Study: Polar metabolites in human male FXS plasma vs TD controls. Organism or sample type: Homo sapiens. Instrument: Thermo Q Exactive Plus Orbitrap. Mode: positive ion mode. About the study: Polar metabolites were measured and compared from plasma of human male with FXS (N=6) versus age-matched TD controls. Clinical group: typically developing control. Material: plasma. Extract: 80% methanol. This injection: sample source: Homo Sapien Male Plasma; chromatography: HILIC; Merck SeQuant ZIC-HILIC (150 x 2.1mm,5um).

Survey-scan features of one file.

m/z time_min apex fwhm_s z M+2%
248.169 3.55 6.5e4 50 - -
129.055 3.55 6.0e4 30 - -
138.091 3.55 5.8e4 9 - -
203.102 3.55 4.3e4 14 - -
118.090 3.57 9.9e4 58 - -
127.058 3.57 8.9e4 124 - -
208.022 3.57 7.4e4 27 - -
140.107 3.57 5.8e4 71 - -
388.341 3.57 4.2e4 19 - -
122.085 3.60 7.4e4 10 - -
207.124 3.60 6.8e4 40 - -
168.076 3.60 5.8e4 32 - -
261.087 3.62 8.2e4 30 - -
303.123 3.65 4.7e4 14 - -
134.081 3.67 4.8e5 19 - -
106.086 3.67 3.2e5 37 - -
132.121 3.67 1.4e5 134 - -
195.076 3.67 9.2e4 29 - -
120.044 3.67 9.0e4 19 - -
93.045 3.67 7.0e4 24 - -
171.138 3.67 5.8e4 56 - -
228.134 3.67 5.3e4 17 - -
244.154 3.69 5.1e5 24 1 -
167.081 3.69 2.3e5 187 - -
154.053 3.69 1.5e5 148 - -
169.072 3.69 1.5e5 152 - -
193.133 3.69 1.5e5 137 - -
163.098 3.69 1.2e5 165 - -
178.098 3.69 1.0e5 20 - -
335.130 3.69 7.0e4 73 - -
145.108 3.69 6.6e4 33 - -
160.061 3.69 6.3e4 63 - -
310.114 3.69 6.1e4 50 - -
271.074 3.69 5.9e4 10 - -
168.138 3.69 5.2e4 12 - -
175.098 3.69 4.8e4 14 - -
212.105 3.69 4.2e4 7 - -
355.368 3.69 4.1e4 13 - -
154.061 3.72 1.0e5 23 - -
188.128 3.72 8.2e4 27 - -
239.248 3.72 7.3e4 105 - -
184.144 3.72 7.1e4 43 - -
184.097 3.72 5.5e4 16 - -
207.088 3.72 5.3e4 40 - -
100.087 3.72 5.0e4 10 - -
182.081 3.72 4.4e4 9 - -
206.102 3.74 6.3e4 36 - -
193.002 3.74 4.4e4 16 - -
179.119 3.77 1.0e5 14 - -
245.149 3.77 8.7e4 106 - -
91.055 3.79 4.6e5 14 - -
257.980 3.79 2.4e5 13 - -
191.092 3.79 5.1e4 17 - -
134.060 3.81 5.2e5 10 1 -
180.102 3.81 2.2e5 24 - -
150.055 3.81 9.1e4 20 - -
197.092 3.81 8.8e4 122 - -
234.185 3.81 4.8e4 16 - -
114.128 3.84 1.1e5 36 - -
206.081 3.84 9.3e4 23 - -
112.039 3.84 8.7e4 111 - -
87.044 3.84 8.1e4 11 - -
209.128 3.84 6.8e4 96 - -
88.051 3.84 5.6e4 19 - -
206.067 3.84 4.5e4 16 - -
106.065 3.84 4.2e4 7 - -
237.164 3.84 3.6e4 11 - -
192.105 3.86 8.0e4 14 - -
175.086 3.86 6.0e4 56 - -
435.165 3.86 5.6e4 6 - -
248.077 3.86 5.2e4 50 - -
328.295 3.86 4.4e4 7 - -
230.247 3.89 2.3e5 32 - -
206.117 3.89 1.5e5 45 - -
142.105 3.89 6.4e4 119 - -
146.137 3.89 6.4e4 19 - -
214.107 3.89 6.2e4 20 - -
122.060 3.89 5.2e4 45 - -
151.061 3.91 4.2e5 19 - -
261.121 3.91 8.6e4 128 - -
283.103 3.91 7.0e4 19 - -
229.154 3.91 6.5e4 33 - -
241.093 3.91 6.3e4 13 - -
113.090 3.91 4.2e4 13 - -
138.091 3.91 4.1e4 14 - -
277.199 3.93 1.6e5 151 - -
210.123 3.93 8.9e4 121 - -
156.077 3.93 8.2e4 122 - -
236.073 3.93 5.6e4 33 - -
226.118 3.93 4.9e4 14 - -
109.076 3.96 1.9e5 156 - -
263.139 3.96 1.4e5 26 - -
209.102 3.96 1.1e5 29 - -
118.123 3.96 1.0e5 65 - -
201.160 3.96 5.2e4 13 - -
319.165 3.98 4.7e5 23 1 -
312.130 3.98 7.0e4 13 - -
106.053 3.98 6.9e4 112 - -
187.071 3.98 6.2e4 26 - -
151.086 4.01 1.6e5 146 - -
122.071 4.01 1.6e5 139 - -
146.060 4.01 1.1e5 14 - -
381.079 4.01 8.6e4 66 - -
221.092 4.01 6.0e4 24 - -
208.022 4.01 5.3e4 16 - -
126.103 4.03 4.9e5 102 - -
91.055 4.03 4.3e5 32 - -
155.154 4.03 9.2e4 124 - -
148.087 4.03 8.6e4 129 - -
285.099 4.03 7.6e4 19 - -
136.056 4.03 5.8e4 45 - -
144.081 4.03 5.4e4 12 - -
104.111 4.03 4.8e4 12 - -
127.039 4.03 4.2e4 9 - -
211.144 4.03 3.9e4 10 - -
160.133 4.05 4.5e5 20 - -
142.097 4.05 1.4e5 128 - -
175.098 4.05 6.1e4 29 - -
206.129 4.05 5.9e4 62 - -
127.050 4.08 2.3e5 6 - -
170.081 4.08 1.6e5 33 - -
205.118 4.08 1.1e5 19 - -
203.139 4.08 7.5e4 119 - -
154.072 4.08 5.7e4 45 - -
207.028 4.08 5.4e4 26 - -
118.091 4.10 1.1e5 37 - -
145.108 4.10 6.5e4 37 - -
112.112 4.10 5.4e4 26 - -
181.141 4.10 4.2e4 10 - -
208.108 4.13 9.0e4 63 - -
134.071 4.13 7.4e4 115 - -
85.029 4.13 7.0e4 35 - -
287.123 4.13 6.8e4 22 - -
209.096 4.13 6.2e4 30 - -
84.056 4.13 6.0e4 48 - -
146.165 4.13 5.7e4 36 - -
201.123 4.15 2.2e5 137 - -
154.097 4.15 1.5e5 156 - -
180.088 4.15 1.3e5 68 - -
130.097 4.15 9.6e4 56 - -
421.173 4.15 7.8e4 35 - -
121.076 4.15 7.1e4 56 - -
213.094 4.15 5.9e4 32 - -
445.164 4.15 5.0e4 17 - -
316.189 4.15 4.7e4 12 - -
241.118 4.15 4.5e4 12 - -
114.111 4.17 1.6e5 86 - -
148.116 4.17 1.2e5 36 - -
428.275 4.17 7.0e4 62 - -
159.149 4.17 6.9e4 52 - -
150.091 4.17 6.2e4 14 - -
355.368 4.17 5.9e4 36 - -
220.040 4.17 5.8e4 33 - -
277.094 4.17 5.8e4 29 - -
222.123 4.17 5.5e4 23 - -
182.118 4.17 5.1e4 12 - -
128.953 4.20 1.8e5 47 - -
177.066 4.20 5.4e4 26 - -
123.067 4.20 5.3e4 42 - -
166.134 4.20 5.1e4 27 - -
663.452 4.20 4.6e4 10 - -
123.078 4.20 4.1e4 10 - -
207.113 4.20 4.1e4 12 - -
100.051 4.20 3.9e4 16 - -
128.071 4.22 3.8e5 36 - -
204.087 4.22 1.2e5 135 - -
261.087 4.22 6.2e4 10 - -
196.097 4.22 6.2e4 33 - -
176.107 4.22 5.3e4 16 - -
135.092 4.22 5.0e4 53 - -
240.113 4.22 4.4e4 10 - -
88.022 4.25 2.8e5 22 - -
257.113 4.25 2.4e5 22 - -
186.112 4.25 2.1e5 20 - -
165.113 4.25 1.8e5 198 - -
276.180 4.25 1.6e5 25 - -
140.070 4.25 9.0e4 30 - -
207.087 4.25 6.5e4 20 - -
122.086 4.25 6.5e4 13 - -
224.139 4.25 5.3e4 17 - -
192.088 4.25 5.0e4 12 - -
71.061 4.25 5.0e4 13 - -
206.154 4.25 4.8e4 20 - -
137.082 4.27 1.5e5 159 - -
197.128 4.27 1.3e5 35 - -
244.097 4.27 1.3e5 19 - -
150.102 4.27 1.0e5 76 - -
284.196 4.27 7.0e4 45 - -
183.077 4.27 6.8e4 25 - -
303.123 4.27 5.8e4 30 - -
191.092 4.27 5.1e4 17 - -
234.185 4.27 5.0e4 24 - -
163.133 4.27 5.0e4 16 - -
181.133 4.27 4.5e4 24 - -
134.027 4.29 4.2e5 14 - -
112.051 4.29 3.1e5 23 - -
212.103 4.29 2.3e5 27 - -
132.065 4.29 1.6e5 26 - -
191.048 4.29 1.6e5 22 - -
152.082 4.29 1.1e5 127 - -
